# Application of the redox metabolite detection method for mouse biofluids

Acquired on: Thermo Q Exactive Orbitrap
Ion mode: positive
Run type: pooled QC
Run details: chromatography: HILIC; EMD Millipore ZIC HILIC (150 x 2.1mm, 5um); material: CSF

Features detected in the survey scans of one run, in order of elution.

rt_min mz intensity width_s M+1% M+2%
8.68 383.115 7.0e4 14 - -
8.68 219.026 4.3e4 18 - -
8.68 358.980 3.1e4 33 - -
8.68 124.024 2.8e4 18 - -
8.68 309.227 2.8e4 17 - -
8.68 138.091 2.6e4 11 - -
8.68 308.027 2.4e4 15 - -
8.68 126.091 2.1e4 6 - -
8.68 166.046 2.0e4 39 - -
8.70 74.060 1.1e5 23 - -
8.70 312.120 9.7e4 14 - -
8.70 120.044 8.7e4 11 - -
8.70 493.349 7.5e4 35 - -
8.70 78.067 5.2e4 21 - -
8.70 652.249 4.9e4 11 - -
8.70 180.978 4.2e4 20 - -
8.70 110.290 4.1e4 14 - -
8.70 82.014 4.0e4 45 - -
8.70 176.080 3.9e4 9 - -
8.70 407.075 2.7e4 11 - -
8.70 440.917 2.7e4 11 - -
8.70 413.266 2.1e4 20 - -
8.73 178.058 1.0e5 12 - -
8.73 441.203 6.3e4 14 - -
8.73 351.158 5.4e4 14 - -
8.73 181.028 5.0e4 20 - -
8.73 101.107 4.1e4 101 - -
8.73 165.080 3.8e4 14 - -
8.73 441.211 3.4e4 8 - -
8.73 138.055 2.5e4 15 - -
8.73 405.299 2.4e4 14 - -
8.73 435.057 2.4e4 8 - -
8.73 399.080 2.3e4 8 - -
8.73 181.122 2.2e4 32 - -
8.75 345.056 9.9e4 20 - -
8.75 211.019 9.3e4 15 - -
8.75 140.002 5.0e4 20 - -
8.75 367.037 4.6e4 20 - -
8.75 322.999 4.0e4 18 - -
8.75 184.045 3.2e4 15 - -
